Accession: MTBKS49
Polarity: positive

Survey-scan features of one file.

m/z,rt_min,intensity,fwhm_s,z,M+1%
408.000,1.85,4.1e2,6,-,-
289.975,1.86,3.0e2,7,-,-
268.104,1.93,4.2e2,3,1,16
121.063,1.95,6.6e2,7,-,-
507.994,1.95,8.1e2,3,1,21
372.117,1.95,4.2e2,3,1,17
210.063,1.95,3.5e2,3,1,13
160.081,1.96,3.3e2,4,1,11
132.097,2.00,9.5e2,10,-,-
180.089,2.12,4.4e2,4,-,-
342.142,2.12,3.9e2,4,-,-
145.957,2.15,2.5e2,13,1,9
243.935,2.16,5.0e2,6,1,8
112.016,2.16,3.2e2,6,-,-
142.002,2.17,1.1e3,4,1,18
338.931,2.17,6.4e2,4,1,8
384.938,2.17,4.4e2,5,1,10
539.132,2.25,3.8e2,4,-,-
538.130,2.26,1.7e3,4,1,26
146.062,2.30,6.9e2,7,-,-
439.065,2.30,3.5e2,4,-,-
522.011,2.33,4.4e2,4,1,20
667.071,2.33,2.6e2,3,-,-
226.071,2.34,5.9e2,5,1,13
210.076,2.36,3.7e2,4,1,17
120.076,2.50,9.7e2,3,-,-
167.091,2.50,3.5e2,4,-,-
240.050,2.50,2.8e2,4,1,13
385.107,2.51,1.2e3,8,1,25
520.987,2.51,8.2e2,8,1,24
223.054,2.51,7.2e2,8,1,16
517.979,2.51,3.0e2,9,-,-
384.116,2.58,5.6e2,3,-,-
433.032,2.58,2.9e2,3,-,-
178.091,2.60,3.6e2,3,1,13
433.130,2.67,3.3e2,3,1,23
471.108,2.71,5.6e2,3,1,24
220.084,2.77,4.8e2,6,1,13
401.155,2.77,3.7e2,4,-,-
935.169,2.77,2.6e2,3,1,42
400.144,2.78,1.9e3,3,1,22
238.090,2.78,1.8e3,3,1,20
536.026,2.78,1.5e3,5,1,24
1015.134,2.78,5.9e2,3,1,43
534.027,2.78,4.3e2,5,-,-
294.015,2.78,4.0e2,5,1,15
879.252,2.78,3.3e2,3,1,43
367.128,2.78,3.1e2,3,-,-
453.059,2.78,2.8e2,5,1,34
935.179,2.78,2.7e2,3,1,42
170.101,2.78,2.6e2,3,-,-
456.070,2.79,3.7e2,6,-,-
896.142,2.79,2.8e2,2,-,-
192.139,2.81,1.0e3,3,1,20
319.138,2.85,3.4e2,3,1,15
335.113,2.86,3.1e2,3,-,-
434.018,2.91,2.9e2,3,-,-
437.024,2.92,1.1e3,3,-,-
439.021,2.92,5.2e2,3,1,20
246.976,2.92,5.1e2,4,-,-
288.002,2.92,5.0e2,4,1,15
115.965,2.97,3.3e2,14,-,-
143.961,2.97,2.5e2,13,1,5
773.223,2.99,4.2e2,3,1,37
485.116,3.00,3.9e3,3,1,28
481.978,3.03,2.6e2,5,-,-
342.105,3.04,1.0e3,3,1,20
180.051,3.04,8.5e2,4,-,-
324.094,3.04,7.8e2,4,1,20
162.042,3.04,4.5e2,5,-,-
536.134,3.04,4.1e2,3,-,-
132.048,3.04,3.1e2,3,-,-
477.981,3.04,1.7e3,5,-,-
479.979,3.04,1.0e3,5,-,-
392.151,3.05,2.5e2,4,-,-
802.133,3.07,8.3e2,3,1,31
250.148,3.08,2.9e2,3,-,-
205.091,3.15,1.5e3,4,-,-
206.103,3.15,4.2e2,3,-,-
413.144,3.15,2.8e2,3,-,-
307.170,3.19,2.7e2,3,1,20
100.509,3.22,2.9e2,13,-,-
550.042,3.26,1.5e3,2,1,23
234.099,3.26,4.9e2,10,-,-
548.041,3.26,3.9e2,9,-,-
467.077,3.26,2.6e2,3,-,-
1043.163,3.26,1.1e3,3,1,40
963.202,3.26,5.8e2,3,-,-
965.202,3.26,4.1e2,5,1,42
470.085,3.26,3.6e2,2,-,-
798.139,3.26,3.3e2,4,-,-
801.150,3.26,3.0e2,4,-,-
907.281,3.27,5.7e3,3,1,39
987.241,3.27,1.1e3,3,1,44
745.230,3.27,4.3e2,3,1,32
1536.279,3.27,3.0e2,3,1,64
414.147,3.28,5.4e3,4,-,-
252.094,3.28,3.4e3,4,-,-
415.167,3.28,2.3e3,5,-,-
253.109,3.28,1.6e3,5,-,-
416.163,3.28,1.5e3,5,1,20
381.139,3.28,1.5e3,5,-,-
254.104,3.28,1.2e3,5,-,-
184.115,3.28,8.9e2,5,-,-
252.575,3.28,6.4e2,3,1,28
203.129,3.28,6.0e2,6,-,-
185.122,3.28,4.6e2,5,-,-
252.490,3.28,3.7e2,4,-,-
501.199,3.28,3.5e2,4,-,-
138.128,3.28,3.2e2,5,-,-
204.124,3.28,2.8e2,6,-,-
576.218,3.28,2.5e2,4,1,30
252.800,3.28,2.4e2,3,-,-
862.231,3.29,1.7e3,4,1,40
202.116,3.29,1.6e3,5,-,-
494.122,3.29,6.5e2,5,1,21
382.147,3.29,3.4e2,5,-,-
623.182,3.30,5.1e2,4,1,32
498.176,3.30,3.5e2,5,1,29
543.222,3.30,2.7e2,4,1,31
207.057,3.31,1.2e3,4,-,-
369.112,3.31,7.7e2,5,1,22
130.064,3.32,6.1e2,6,1,17
998.112,3.32,4.4e2,5,1,39
498.171,3.32,3.4e2,4,1,30
504.992,3.35,4.8e2,6,1,25
249.087,3.43,2.9e2,3,-,-
193.050,3.48,6.1e2,3,-,-
355.104,3.48,3.2e2,3,-,-
757.225,3.49,7.5e3,3,1,38
611.164,3.49,2.4e3,5,1,30
449.109,3.49,1.5e3,3,1,27
785.179,3.49,2.6e2,3,2,64
813.151,3.50,3.7e2,4,1,40
465.105,3.54,2.4e2,3,-,-
641.179,3.60,2.6e2,2,1,39
143.961,3.61,2.5e2,18,-,-
433.105,3.68,5.4e3,5,-,-
596.175,3.68,4.8e3,4,1,32
743.225,3.68,4.6e3,3,-,-
887.293,3.68,2.2e3,3,1,44
434.120,3.68,2.1e3,4,1,24
1537.381,3.68,2.0e3,4,1,68
744.245,3.68,1.3e3,4,1,22
763.217,3.68,9.3e2,3,1,37
779.191,3.68,8.2e2,3,1,38
1535.381,3.68,5.0e2,4,1,77
1481.467,3.68,4.2e2,4,1,64
1229.264,3.68,3.9e2,4,1,60
741.879,3.68,3.7e2,2,-,-
579.178,3.68,3.5e2,3,1,36
1033.353,3.68,3.4e2,2,1,51
1504.449,3.68,2.5e2,3,1,46
287.056,3.69,3.8e2,3,1,16
1534.372,3.69,2.7e2,3,-,-
769.188,3.70,9.4e2,4,2,70
797.155,3.70,7.9e2,5,1,42
651.092,3.70,3.2e2,6,1,33
530.064,3.70,2.9e2,6,1,31
479.995,3.73,4.6e2,3,-,-
795.240,3.76,2.8e2,2,-,-
207.063,3.77,1.0e3,3,-,-
225.076,3.77,4.8e2,4,-,-
409.113,3.77,3.0e2,3,-,-
489.057,3.77,2.9e2,3,1,23
425.087,3.77,2.6e2,3,-,-
660.320,3.78,1.3e3,3,1,40
330.033,3.81,4.9e2,4,1,18
600.299,3.81,6.5e2,4,1,39
449.110,3.81,2.8e2,3,1,27
160.077,3.86,2.9e2,3,1,16
535.003,3.86,2.7e2,2,-,-
399.124,3.86,2.7e2,2,-,-
625.183,3.89,6.4e2,3,-,-
207.066,3.90,3.1e2,3,1,15
630.310,3.91,3.9e2,3,1,41
633.152,3.92,2.5e2,3,1,29
425.086,3.92,2.5e2,3,-,-
612.172,3.92,6.0e3,3,1,33
449.106,3.92,2.5e3,3,1,28
1277.251,3.92,1.0e3,3,1,57
639.120,3.92,8.7e2,3,2,64
713.094,3.92,3.9e2,3,1,32
664.082,3.92,2.4e2,4,1,51
660.319,3.96,1.5e3,4,1,36
581.152,4.03,3.0e3,3,1,33
627.157,4.03,6.7e3,3,1,36
465.103,4.03,1.9e3,3,1,27
683.082,4.03,1.2e3,4,1,32
1309.243,4.03,9.6e2,3,1,64
304.054,4.03,7.4e2,3,1,20
381.035,4.03,5.2e2,4,1,16
681.077,4.03,3.4e2,4,1,43
985.132,4.03,3.3e2,3,1,46
680.075,4.03,2.9e2,4,-,-
649.144,4.04,4.4e2,4,1,36
757.228,4.05,3.3e2,6,1,41
382.145,4.09,3.5e2,3,1,25
354.120,4.10,4.0e2,2,1,22
172.098,4.10,3.7e2,3,-,-
